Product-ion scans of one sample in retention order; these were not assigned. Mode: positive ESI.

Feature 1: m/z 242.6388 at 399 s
minor: 181.0875,177.0776,155.0828. moderate: 182.0970,198.1208,184.1038,196.1096,146.0594. major: 183.1026,197.1171.

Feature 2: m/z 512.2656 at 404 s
minor: 197.1153,224.1077,211.0956,211.1364,185.0874,227.1200,223.0996. moderate: 184.0865,226.1160. major: 225.1134.

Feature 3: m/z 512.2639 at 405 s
minor: 211.0962,223.0989,226.1139,197.1200,199.0944,211.1335,241.1093. moderate: 184.0858,224.1063. major: 225.1130.

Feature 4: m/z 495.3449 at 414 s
minor: 184.0737,197.1166,215.1776,382.1177,259.2248,382.7475,261.1978,320.1918,168.0508. major: 495.3454.

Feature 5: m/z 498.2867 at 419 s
minor: 225.1487,183.1029,283.0992,226.1507,287.1995,495.3131. moderate: 211.1357,196.1139,198.1202. major: 197.1189.

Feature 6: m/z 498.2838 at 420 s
minor: 210.1280,196.1115,183.1022,197.1853,372.1833. moderate: 498.2875,212.1351,198.1252. major: 211.1331,197.1182.

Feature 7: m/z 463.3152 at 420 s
major: 151.0783,188.0642,197.1203,111.0461,393.0929,290.8220,205.1192,303.7210,98.9861,159.1139.

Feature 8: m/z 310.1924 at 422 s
moderate: 198.1213,246.1484,251.1157,210.1261,196.1090,237.1008,162.0530,273.1646. major: 197.1186,211.1362.

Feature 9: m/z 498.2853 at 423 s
minor: 196.1116,483.2621. moderate: 212.1372,198.1213,210.1274. major: 211.1339,197.1181,498.2854.

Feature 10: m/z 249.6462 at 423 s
minor: 146.0598,212.1403,182.0955,183.1036,177.0782. moderate: 198.1216,196.1115,211.1332. major: 197.1180.

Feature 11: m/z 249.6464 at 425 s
minor: 182.0948,146.0599,177.0796,183.1024,212.1393,155.0835. moderate: 198.1217,196.1119,211.1346. major: 197.1180.

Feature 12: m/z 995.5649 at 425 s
minor: 500.2912. moderate: 212.1378,210.1269,497.2802. major: 211.1337,498.2853,499.2875.

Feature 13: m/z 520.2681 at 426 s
minor: 210.1275,184.0768,479.3141,479.3479,197.1212,481.3708,339.2220. moderate: 212.1360. major: 211.1341,520.2680.

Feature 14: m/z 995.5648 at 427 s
minor: 500.2903. moderate: 212.1366,210.1278,497.2777. major: 211.1339,498.2856,499.2894.

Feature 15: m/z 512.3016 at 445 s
minor: 210.1273,239.1638,196.1117,198.1202,484.2661,497.2838. moderate: 212.1367. major: 211.1342,197.1175,512.3012.

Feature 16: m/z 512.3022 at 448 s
minor: 210.1283,198.1231,239.1651,341.3029,497.2787,196.1080. moderate: 512.3036,212.1371. major: 211.1337,197.1176.

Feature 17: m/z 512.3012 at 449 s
minor: 341.3039,198.1196,223.0969,409.3475. moderate: 512.2980,212.1390,210.1280,196.1122. major: 211.1349,197.1187.

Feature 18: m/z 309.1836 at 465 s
minor: 264.1263,182.0943. moderate: 196.1114,198.1223,212.1382,210.1271,266.1349. major: 197.1183,211.1334,265.1335.

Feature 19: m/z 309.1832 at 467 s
minor: 195.1004,266.1373,218.8696. moderate: 210.1276,198.1228,212.1371. major: 211.1345,197.1186,265.1328,196.1111.

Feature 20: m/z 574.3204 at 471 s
minor: 572.3970,475.3471,466.2662,198.1212,226.0027,388.7241. moderate: 210.1271,197.1189,212.1400. major: 211.1352.

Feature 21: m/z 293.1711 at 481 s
minor: 210.9216,212.1319,166.0677,239.9184. moderate: 211.1337,264.1238,210.1251. major: 197.1194,198.1197,196.1112.

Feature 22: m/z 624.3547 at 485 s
minor: 212.1370,477.9910,558.0169,210.1263,413.9777,393.9717,475.9950. moderate: 540.0082. major: 622.0301,211.1342.

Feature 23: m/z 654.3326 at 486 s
minor: 526.1873,583.2404,469.1203. moderate: 393.0875,638.3108,337.0231. major: 581.2425,637.3047,582.2468,525.1800.

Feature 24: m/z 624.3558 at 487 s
minor: 477.9889,393.9706,558.0185,475.9943,455.9875,212.1382,413.9759. moderate: 211.1337,540.0070. major: 622.0288.

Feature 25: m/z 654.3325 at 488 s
minor: 583.2484,469.1177. moderate: 393.0896,582.2444,638.3047,337.0229,526.1823. major: 581.2424,637.3046,525.1827.

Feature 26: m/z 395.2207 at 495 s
moderate: 116.9719,148.9597,181.0531,191.0003. major: 189.0050,174.9908,177.0043,170.9956,176.9865,173.0140.

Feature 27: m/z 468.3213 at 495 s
minor: 187.0334,320.2737,213.0868,344.2215,190.0580. moderate: 319.2568,151.0762,172.0475,183.1053. major: 468.3199.

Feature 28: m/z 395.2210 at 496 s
moderate: 148.9635,177.0073,170.9936,116.9822,367.2014,161.0152,203.0211. major: 174.9895,189.0041,173.0078.

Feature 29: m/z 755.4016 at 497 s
minor: 211.1344,184.1180,214.1237. moderate: 183.1137,467.2441,212.1181. major: 468.2506,213.1235,469.2521,182.1066.

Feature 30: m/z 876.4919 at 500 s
minor: 465.3426,197.1155,112.9908,412.1866,168.0939,499.3731,663.9073. moderate: 212.1361,210.1288. major: 211.1334.

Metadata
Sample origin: Mus musculus
Acquired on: impact
Run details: health: healthy; method: C18 RP-UHPLC, Bruker Maxis Impact, positive ESI; material: caecum tissue; extract: methanol-water (1:1)
Dataset: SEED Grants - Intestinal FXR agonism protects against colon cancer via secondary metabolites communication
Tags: SEED Grants, Mouse, GNPS, Metabolomics
